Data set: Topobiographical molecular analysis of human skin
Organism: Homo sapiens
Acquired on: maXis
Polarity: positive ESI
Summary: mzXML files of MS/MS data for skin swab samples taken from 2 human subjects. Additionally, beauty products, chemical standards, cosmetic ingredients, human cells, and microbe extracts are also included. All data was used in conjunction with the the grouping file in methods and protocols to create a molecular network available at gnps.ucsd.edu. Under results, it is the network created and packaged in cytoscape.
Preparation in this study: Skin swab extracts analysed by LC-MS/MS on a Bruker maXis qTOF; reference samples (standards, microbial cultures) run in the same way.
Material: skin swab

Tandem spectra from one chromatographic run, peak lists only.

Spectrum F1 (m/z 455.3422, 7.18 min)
(446.8308 100)
(455.3441 75)
(447.3322 64)
(447.8320 22)
(449.3102 20)
(438.3153 18)
(133.0831 16)
(448.3368 15)
(285.2758 15)
(177.1094 12)
(102.0687 10)
(340.2102 10)
(210.1152 9)
(348.7208 9)
(329.2985 8)
(349.2209 8)
(438.8210 8)
(397.2333 8)

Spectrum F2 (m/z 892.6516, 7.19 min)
(892.6589 100)
(875.6144 9)
(245.0673 7)
(305.0443 7)
(449.2558 7)
(888.4915 7)
(368.4440 7)
(876.6255 7)
(171.1097 6)
(650.2131 6)
(479.7864 6)
(101.0242 6)
(351.2178 6)
(359.0293 6)
(549.3619 6)
(661.0613 6)
(138.1381 5)
(161.1099 5)

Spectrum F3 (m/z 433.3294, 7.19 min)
(424.8160 100)
(425.3163 39)
(433.3292 34)
(427.2934 19)
(318.7032 19)
(326.7111 17)
(427.8017 16)
(177.1101 15)
(416.3019 15)
(425.8181 15)
(318.1950 14)
(397.2448 11)
(416.7993 11)
(426.3069 11)
(133.0816 10)
(329.1888 10)
(137.0583 10)
(262.1106 9)

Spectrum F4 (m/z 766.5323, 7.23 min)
(766.5347 100)
(762.5827 33)
(763.5917 14)
(429.2979 12)
(227.1255 11)
(764.4904 11)
(763.5109 10)
(411.3507 9)
(449.2972 8)
(496.6728 8)
(610.4758 8)
(133.0889 7)
(484.3457 7)
(722.4302 7)
(97.0712 7)
(329.1497 7)
(397.3720 7)
(443.2127 7)

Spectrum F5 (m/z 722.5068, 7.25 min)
(722.5105 100)
(718.5540 24)
(719.5559 16)
(719.2908 8)
(105.0326 6)
(701.5263 6)
(702.5338 6)
(337.0962 6)
(381.1014 5)
(365.1314 5)
(720.4516 5)
(720.5666 5)
(269.1321 4)
(341.0206 4)
(147.0759 4)
(154.9693 4)
(324.1370 4)
(436.4744 4)

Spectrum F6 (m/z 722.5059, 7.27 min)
(722.5065 100)
(718.5590 30)
(382.0966 22)
(411.2429 22)
(384.2566 21)
(691.4234 19)
(496.3136 18)
(719.4399 17)
(720.4379 17)
(184.0740 17)
(300.2058 17)
(511.9638 17)
(179.1389 16)
(393.9115 16)
(178.0867 15)
(227.1204 15)
(269.7162 15)
(581.3672 15)

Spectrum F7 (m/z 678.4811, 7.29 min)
(365.1353 100)
(337.1026 52)
(366.1368 19)
(678.4824 16)
(367.1372 8)
(338.1047 5)
(149.0597 3)

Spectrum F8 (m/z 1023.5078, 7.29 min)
(1023.5131 100)
(423.1915 8)
(201.1159 7)
(623.3025 7)
(823.3903 6)
(285.8151 6)
(471.2308 6)
(160.1148 6)
(181.0976 5)
(401.2138 5)
(144.0919 5)
(128.0623 5)
(143.0869 5)
(267.1530 5)
(543.3353 5)
(1020.5566 5)
(254.1480 5)
(287.2083 5)

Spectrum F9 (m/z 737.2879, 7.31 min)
(737.2935 100)
(177.0908 5)
(577.3054 3)
(383.2484 3)
(378.1281 3)
(183.1072 3)
(369.1433 3)
(734.3372 3)
(251.1649 2)
(133.1005 2)
(365.1447 2)
(598.4763 2)
(407.2859 2)
(411.4129 2)
(702.9260 2)
(269.1390 2)
(467.1081 2)
(639.6618 2)

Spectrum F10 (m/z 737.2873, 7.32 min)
(737.2922 100)
(232.0739 11)
(250.0859 6)
(735.4816 5)
(221.0612 3)
(293.0326 3)
(366.1314 3)
(469.9436 3)
(734.7298 3)
(348.2213 3)
(701.4554 3)
(337.0963 3)
(363.2232 3)
(378.1393 3)
(135.1102 3)
(149.1301 3)
(507.3277 3)
(731.5967 3)

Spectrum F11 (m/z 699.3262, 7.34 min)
(177.0898 100)
(377.1937 62)
(105.0329 30)
(378.1959 18)
(337.1010 14)
(577.2996 10)
(163.0735 9)
(178.0927 8)
(111.0422 7)
(123.0424 6)
(505.2459 6)
(343.1517 5)
(179.0979 5)
(665.4343 3)

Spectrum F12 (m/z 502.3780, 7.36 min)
(502.3795 100)
(261.1084 22)
(482.3873 12)
(499.3724 11)
(499.4372 10)
(263.1291 9)
(500.3040 9)
(500.3872 9)
(223.1680 9)
(247.1736 9)
(191.1844 9)
(245.1409 8)
(189.1064 8)
(337.0992 8)
(109.1029 7)
(267.1368 7)
(286.1822 7)
(399.1457 7)

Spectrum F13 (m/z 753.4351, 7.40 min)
(365.1356 100)
(753.4407 45)
(347.3125 30)
(366.1369 28)
(251.0459 28)
(364.3457 13)
(163.0761 9)
(371.3007 7)
(442.2089 7)
(751.3732 6)
(133.1013 6)
(252.0513 6)
(106.0327 5)
(202.1207 5)
(274.1787 5)
(299.2080 5)
(751.4798 5)
(169.1236 5)

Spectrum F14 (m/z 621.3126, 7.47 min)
(621.3132 100)
(233.0754 44)
(417.1880 13)
(105.0335 11)
(251.0440 11)
(177.0931 9)
(481.1635 7)
(377.1982 7)
(379.1987 7)
(396.3656 6)
(618.4293 6)
(443.7607 5)
(604.4285 5)
(376.6829 5)
(395.3608 5)
(149.0595 5)
(234.0828 5)
(252.0472 5)

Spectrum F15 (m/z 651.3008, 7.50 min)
(261.1096 100)
(337.1019 37)
(262.1126 22)
(338.1053 9)
(251.0420 6)
(259.0973 6)
(123.0804 4)
(325.1476 4)
(160.9890 4)
(413.1891 4)
(117.0981 4)
(119.0846 4)
(171.0995 4)
(233.0464 4)
(353.0800 4)
(441.3625 4)
(511.8611 4)
(649.4415 4)

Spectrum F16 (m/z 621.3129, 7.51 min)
(621.3161 100)
(233.0785 30)
(177.0912 9)
(417.1944 9)
(105.0315 6)
(378.1911 6)
(201.1056 6)
(500.7416 5)
(618.2843 5)
(251.0463 4)
(289.1523 4)
(365.1293 4)
(440.3421 4)
(617.8054 4)
(618.7944 4)
(283.1224 3)
(618.3264 3)
(127.0714 3)

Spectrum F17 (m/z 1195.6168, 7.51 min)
(413.1859 100)
(201.1111 73)
(377.1946 60)
(177.0889 60)
(273.1671 44)
(803.3759 43)
(777.4030 34)
(577.2971 33)
(1177.6187 31)
(804.3796 29)
(401.2203 28)
(1001.5413 27)
(473.2747 26)
(1195.6218 26)
(1178.6085 25)
(255.1598 25)
(673.3720 23)
(378.1979 23)

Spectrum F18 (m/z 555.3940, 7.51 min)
(555.3956 100)
(309.2788 82)
(546.8820 36)
(251.0436 30)
(310.2768 14)
(211.1367 12)
(519.3957 12)
(453.2982 12)
(321.1234 11)
(99.0438 10)
(193.1190 10)
(210.1153 10)
(303.1586 10)
(113.0609 10)
(537.2906 10)
(239.0883 9)
(391.1979 9)
(282.1565 9)

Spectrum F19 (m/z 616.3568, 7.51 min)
(377.1941 100)
(177.0887 65)
(105.0335 36)
(378.1958 26)
(599.3320 20)
(111.0431 15)
(251.0470 14)
(201.1094 11)
(337.0973 10)
(226.1090 9)
(401.2162 9)
(379.2112 9)
(275.0790 8)
(548.2932 8)
(295.2013 8)
(601.3484 8)
(178.0912 7)
(225.1474 7)

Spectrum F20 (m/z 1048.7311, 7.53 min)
(1048.7384 100)
(309.2775 78)
(311.2812 16)
(310.2787 13)
(1033.6938 12)
(181.0975 10)
(945.5971 10)
(875.5261 10)
(187.1075 10)
(356.1722 10)
(105.0700 9)
(153.0695 9)
(337.0161 9)
(593.3410 9)
(1046.6508 9)
(206.1028 9)
(338.1177 9)
(125.0956 9)

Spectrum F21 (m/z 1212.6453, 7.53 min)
(177.0899 100)
(1212.6527 98)
(201.1088 74)
(377.1917 63)
(105.0343 41)
(455.2726 39)
(473.2770 38)
(895.4440 35)
(401.2176 33)
(842.4365 31)
(819.9792 27)
(101.0602 26)
(137.0957 26)
(219.1221 26)
(945.4316 26)
(143.0888 25)
(229.1414 25)
(167.0845 24)

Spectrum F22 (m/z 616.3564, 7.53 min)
(377.1927 100)
(177.0894 71)
(105.0324 24)
(599.3351 23)
(337.1011 20)
(378.2003 15)
(379.2018 14)
(111.0435 14)
(178.0944 14)
(309.2711 13)
(405.2337 12)
(477.2904 12)
(157.1076 10)
(151.1178 9)
(409.2338 9)
(441.3145 9)
(271.2008 8)
(372.0096 8)

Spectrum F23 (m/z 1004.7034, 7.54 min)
(1004.7076 100)
(309.2771 70)
(310.2816 26)
(365.1347 9)
(1000.5773 7)
(987.7006 7)
(122.1053 6)
(96.0904 6)
(365.2537 6)
(149.1327 5)
(513.3017 5)
(661.4819 5)
(878.4533 5)
(95.0797 5)
(218.1095 5)
(273.1659 5)
(374.6683 5)
(507.3463 5)

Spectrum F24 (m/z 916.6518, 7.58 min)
(916.6570 100)
(309.2777 47)
(310.2784 9)
(899.6218 7)
(311.2833 4)
(365.1285 4)
(95.0843 3)
(227.1285 3)
(900.6462 3)
(133.0875 3)
(420.3584 3)
(763.5542 2)
(164.1069 2)
(111.1162 2)
(309.2343 2)
(103.0548 2)
(360.9427 2)
(252.2579 2)

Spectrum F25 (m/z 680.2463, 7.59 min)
(365.1349 100)
(337.1038 50)
(366.1371 33)
(338.1079 10)
(677.4281 4)
(339.1101 4)
(367.1416 4)

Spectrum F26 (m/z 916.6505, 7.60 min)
(916.6566 100)
(309.2775 79)
(310.2773 23)
(899.6238 15)
(900.6368 12)
(397.2460 11)
(482.3999 11)
(677.9766 11)
(437.3761 10)
(457.2536 9)
(614.7385 9)
(123.0960 9)
(410.3535 9)
(234.1011 9)
(265.2545 9)
(177.0929 8)
(241.1374 8)
(287.1818 8)

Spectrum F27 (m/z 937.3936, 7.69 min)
(189.2094 100)
(128.1380 93)
(233.1632 93)
(478.9753 93)
(366.3668 89)
(930.4474 89)
(171.1608 85)
(381.9886 85)
(658.7053 85)
(765.5812 85)
(144.1805 81)
(564.7652 78)
(739.9259 78)
(217.2347 74)
(333.4017 74)
(371.4165 74)
(479.9769 74)
(492.9958 74)

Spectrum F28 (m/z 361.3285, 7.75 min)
(163.1261 100)
(105.0658 53)
(164.1291 23)
(106.0701 11)
(165.1287 5)

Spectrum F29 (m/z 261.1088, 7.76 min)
(209.2178 100)
(259.1812 88)
(225.2245 65)
(145.1346 49)
(179.1744 47)
(135.1230 46)
(123.1567 44)
(207.2052 44)
(119.1190 37)
(150.1820 35)
(161.1786 35)
(223.1613 35)
(243.2348 35)
(108.0929 33)

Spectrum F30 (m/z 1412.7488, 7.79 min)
(1412.7581 100)
(201.1129 85)
(377.1939 51)
(177.0892 44)
(273.1628 44)
(378.2014 39)
(401.2146 38)
(255.1581 35)
(455.2508 28)
(801.4348 22)
(183.1029 19)
(577.2921 19)
(256.1534 18)
(181.0993 18)
(473.2703 18)
(777.4018 15)
(111.0448 15)
(131.0554 15)

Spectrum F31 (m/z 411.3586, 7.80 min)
(411.3595 100)
(145.0974 6)
(393.3541 5)
(145.0528 4)
(200.1498 4)
(388.2345 4)
(396.3542 4)
(95.0854 4)
(107.0834 4)
(159.1126 4)
(161.1295 4)
(206.1314 4)
(309.2519 4)
(131.0814 3)
(271.1419 3)
(393.3241 3)
(109.1028 3)
(138.1359 3)

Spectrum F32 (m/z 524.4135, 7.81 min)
(524.4111 100)
(521.3465 78)
(522.3558 68)
(479.3957 55)
(486.3680 38)
(507.4264 38)
(522.2105 38)
(279.1123 37)
(179.1018 36)
(257.2412 35)
(141.1170 33)
(177.0854 33)
(507.3866 33)
(480.3978 32)
(241.1555 29)
(283.1717 29)
(267.2342 28)
(383.3221 28)

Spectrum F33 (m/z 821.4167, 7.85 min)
(821.4216 100)
(599.2893 17)
(600.2798 16)
(617.2891 11)
(177.0879 10)
(305.0758 8)
(345.1291 8)
(411.3516 7)
(365.1317 7)
(423.1903 7)
(129.0557 6)
(378.1974 6)
(477.2443 6)
(572.2192 6)
(817.6101 6)
(221.1233 6)
(273.1809 6)
(800.4164 6)

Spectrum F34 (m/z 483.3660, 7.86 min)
(483.3666 100)
(227.1271 19)
(239.2348 12)
(480.3940 12)
(481.3589 10)
(195.1272 10)
(97.1009 8)
(125.0601 8)
(125.1334 8)
(193.0803 8)
(265.2715 8)
(199.1076 7)
(225.1116 7)
(465.3777 7)
(480.4490 7)
(185.1573 7)
(326.1017 7)
(347.3056 7)

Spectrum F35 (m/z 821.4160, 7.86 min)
(821.4186 100)
(599.2780 21)
(177.0936 19)
(617.2867 15)
(578.3034 11)
(411.3600 11)
(123.0428 10)
(423.2057 10)
(305.0721 9)
(818.5657 8)
(681.2637 8)
(819.5342 8)
(600.2858 8)
(365.1324 6)
(819.5881 6)
(151.0738 6)
(345.1282 6)
(545.2347 6)

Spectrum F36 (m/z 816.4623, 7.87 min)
(577.3005 100)
(177.0903 49)
(578.2984 33)
(599.2728 29)
(799.4457 25)
(178.0938 20)
(241.1586 18)
(606.3525 17)
(201.1114 16)
(255.1563 16)
(137.0362 14)
(377.1892 14)
(471.2673 13)
(800.4376 12)
(801.4307 12)
(605.3420 11)
(193.1162 10)
(383.2131 10)

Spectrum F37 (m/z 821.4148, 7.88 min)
(821.4191 100)
(617.2910 20)
(599.2831 15)
(578.2961 13)
(177.0906 10)
(178.0945 9)
(345.1311 8)
(601.2856 8)
(105.0333 8)
(618.2864 7)
(255.1600 7)
(245.1259 6)
(201.1098 6)
(411.3580 6)
(305.0676 5)
(208.1143 5)
(417.1927 5)
(579.3029 5)

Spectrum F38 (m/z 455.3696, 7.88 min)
(455.3720 100)
(239.2374 17)
(112.0948 12)
(327.0808 12)
(107.0813 12)
(299.1598 11)
(405.3340 11)
(313.2702 10)
(275.2364 9)
(291.2657 9)
(354.9352 9)
(453.3329 9)
(141.1226 8)
(322.2680 8)
(361.3290 8)
(401.3412 8)
(199.1357 8)
(211.1714 8)

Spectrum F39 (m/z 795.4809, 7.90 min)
(795.4881 100)
(449.3165 10)
(465.3846 10)
(385.2256 9)
(780.5525 9)
(793.5891 9)
(481.3254 8)
(450.3275 8)
(683.3480 8)
(417.1305 7)
(485.3442 7)
(577.3173 7)
(197.1242 7)
(791.5372 7)
(365.1350 7)
(416.2336 7)
(456.1853 7)
(93.0703 7)

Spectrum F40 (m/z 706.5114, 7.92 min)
(365.1338 100)
(366.1368 27)
(706.5064 18)
(431.2225 6)
(367.1370 6)
(702.5621 5)
(372.1819 4)
(704.5108 4)
(239.1558 4)
(551.4284 4)
(653.5511 4)
(700.7130 4)
(704.3701 4)
(199.1103 4)
(237.1125 4)
(343.2197 4)
(94.0703 4)
(107.0865 4)

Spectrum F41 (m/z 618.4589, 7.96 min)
(618.4630 100)
(213.1142 11)
(615.5080 9)
(427.3472 7)
(107.0895 7)
(202.1176 7)
(616.5604 7)
(428.3589 6)
(550.2291 6)
(597.4835 6)
(239.1235 6)
(289.2162 6)
(313.1499 6)
(151.0810 6)
(161.0720 6)
(108.0855 5)
(122.0831 5)
(296.2129 5)

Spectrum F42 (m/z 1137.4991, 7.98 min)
(1137.5024 100)
(155.0856 10)
(311.1934 9)
(369.1898 9)
(342.9435 8)
(517.3175 7)
(169.0950 7)
(1135.6945 7)
(128.0579 7)
(134.9970 7)
(209.1335 7)
(245.1390 7)
(131.0485 7)
(1134.7467 7)
(105.0705 6)
(117.0679 6)
(462.3715 6)
(992.5309 6)

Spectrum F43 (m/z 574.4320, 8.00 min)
(574.4342 100)
(365.1273 19)
(261.1122 18)
(337.1052 17)
(338.1093 16)
(109.1069 15)
(229.1382 14)
(259.0969 13)
(261.1555 13)
(245.1227 12)
(281.2385 11)
(407.3453 11)
(199.1326 11)
(241.1120 11)
(217.1880 10)
(235.1693 10)
(262.1042 10)
(432.7398 10)

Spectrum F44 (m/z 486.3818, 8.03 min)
(486.3840 100)
(313.2744 3)
(141.1146 3)
(105.0359 3)
(261.1075 3)
(453.4164 2)
(271.2040 2)
(107.0402 2)
(171.1072 2)
(317.2268 2)
(483.0103 2)
(159.1125 2)
(291.2452 2)
(466.3978 2)

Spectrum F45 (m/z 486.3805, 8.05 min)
(486.3793 100)
(313.2674 48)
(445.3716 44)
(427.3536 39)
(225.0811 36)
(147.1166 35)
(177.1273 35)
(314.2762 35)
(233.1914 33)
(246.0982 33)
(338.1001 33)
(471.3745 32)
(95.0832 30)
(171.1380 30)
(375.3484 30)
(353.2769 29)
(445.3094 27)
(455.3417 26)

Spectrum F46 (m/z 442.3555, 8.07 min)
(442.3520 100)
(425.3797 28)
(407.3571 25)
(222.0932 20)
(133.0953 17)
(157.0921 17)
(382.2472 17)
(425.3404 17)
(427.3502 17)
(115.0542 16)
(131.0880 15)
(135.1190 15)
(155.0604 15)
(426.3684 15)
(440.3028 15)
(107.0830 15)
(135.0035 15)
(239.2411 15)

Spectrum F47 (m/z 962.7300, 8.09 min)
(962.7323 100)
(173.1516 19)
(945.7223 13)
(949.4758 10)
(135.0800 10)
(960.7239 10)
(165.0858 9)
(356.2130 9)
(537.3773 9)
(601.3090 9)
(264.2004 8)
(299.1627 8)
(175.1406 8)
(242.9243 8)
(347.3051 8)
(608.3841 8)
(192.1915 7)
(317.1910 7)

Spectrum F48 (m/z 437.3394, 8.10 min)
(437.3396 100)
(177.1064 10)
(161.1303 8)
(421.3456 7)
(144.0609 6)
(133.0982 6)
(117.0530 6)
(147.1267 6)
(227.1237 6)
(419.3671 6)
(148.0832 5)
(168.0936 5)
(196.1257 5)
(234.2560 5)
(247.2106 5)
(276.0453 5)
(401.2618 5)
(160.1174 5)

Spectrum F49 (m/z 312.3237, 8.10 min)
(312.3251 100)
(149.0575 11)
(123.1179 9)
(105.0327 7)
(275.2036 6)
(310.2651 6)
(235.1606 5)
(197.0623 5)
(202.0021 5)
(105.0714 4)
(161.1429 4)
(107.9638 4)
(153.1287 4)
(163.0667 4)

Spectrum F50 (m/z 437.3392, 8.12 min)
(437.3395 100)
(419.3674 11)
(105.0694 10)
(223.1306 10)
(173.1252 9)
(435.3841 9)
(153.0892 7)
(421.3447 7)
(269.1421 6)
(191.0991 6)
(253.2011 6)
(422.3727 6)
(135.1149 6)
(159.1194 6)
(234.0945 6)
(297.2543 6)
(384.3855 6)
(416.3227 6)

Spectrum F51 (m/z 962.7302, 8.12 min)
(962.7339 100)
(173.1534 13)
(945.7103 9)
(310.2893 9)
(959.6410 8)
(912.5773 8)
(98.1042 7)
(441.3730 7)
(174.1496 7)
(433.1540 7)
(103.0748 6)
(169.1028 6)
(207.2089 6)
(464.2590 6)
(199.1300 6)
(221.1351 6)
(279.1820 6)
(289.2266 6)

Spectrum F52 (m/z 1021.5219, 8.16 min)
(1021.5270 100)
(799.3936 36)
(800.3898 26)
(817.4064 19)
(478.2398 10)
(545.2412 10)
(683.3446 10)
(157.0977 10)
(177.0920 9)
(495.2586 9)
(1017.5770 9)
(818.3985 9)
(351.1399 8)
(819.4144 8)
(778.3997 8)
(423.1913 8)
(105.0298 7)
(599.3273 7)

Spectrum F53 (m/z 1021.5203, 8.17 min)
(1021.5256 100)
(799.3876 28)
(817.3998 20)
(800.3872 18)
(778.4121 9)
(377.1927 9)
(678.3644 8)
(1018.6278 8)
(477.2383 8)
(201.1157 7)
(545.2325 7)
(177.0930 7)
(561.3801 7)
(183.0977 7)
(256.1677 7)
(399.1711 7)
(677.3369 7)
(779.4044 7)

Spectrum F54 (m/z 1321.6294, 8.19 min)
(1321.6387 100)
(377.1946 7)
(1317.6868 5)
(177.0904 5)
(1318.6893 4)
(378.2003 3)
(745.3439 3)
(1199.6035 3)
(178.0937 3)
(1316.6753 3)
(799.3808 2)
(1319.6929 2)
(999.4926 2)
(105.0334 2)
(599.2870 2)
(746.3478 2)
(111.0414 1)
(106.0365 1)

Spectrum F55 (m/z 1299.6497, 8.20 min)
(177.0908 100)
(377.1945 61)
(378.2019 28)
(577.3024 24)
(777.4016 20)
(111.0436 18)
(105.0348 17)
(977.5115 16)
(201.1110 15)
(255.1559 15)
(1299.6497 15)
(178.0924 14)
(578.3038 12)
(1123.5623 12)
(401.2245 12)
(183.1003 10)
(779.4041 9)
(383.2013 9)

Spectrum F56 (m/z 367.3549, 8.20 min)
(365.1356 100)
(325.1978 6)
(165.1219 3)

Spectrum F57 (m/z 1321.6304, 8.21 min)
(1321.6360 100)
(177.0886 11)
(1318.6923 9)
(1317.6818 7)
(377.1953 5)
(1316.6812 4)
(1319.6844 4)
(201.1117 4)
(745.3477 3)
(378.2017 3)
(945.4330 2)
(105.0303 2)
(401.2231 2)
(1199.5917 2)
(1000.4899 2)
(599.2814 2)
(1200.6011 2)
(255.1606 2)

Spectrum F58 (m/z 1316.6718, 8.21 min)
(177.0901 100)
(1316.6804 98)
(377.1944 86)
(577.2998 28)
(378.1974 18)
(111.0417 18)
(105.0318 17)
(255.1573 17)
(945.4395 17)
(201.1109 15)
(178.0929 15)
(183.1006 15)
(401.2148 15)
(745.3416 12)
(799.3790 11)
(379.2064 11)
(999.4916 11)
(383.2006 10)

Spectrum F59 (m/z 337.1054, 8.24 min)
(337.1027 100)
(335.1808 3)

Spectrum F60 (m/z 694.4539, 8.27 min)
(694.4557 100)
(691.5040 28)
(509.3831 23)
(351.2118 22)
(692.5083 21)
(679.4651 19)
(692.4469 19)
(149.0594 18)
(510.3778 17)
(429.3587 16)
(119.0811 15)
(123.0800 15)
(231.1436 15)
(271.2003 15)
(213.1168 15)
(321.2401 15)
(183.1120 14)
(267.2076 14)
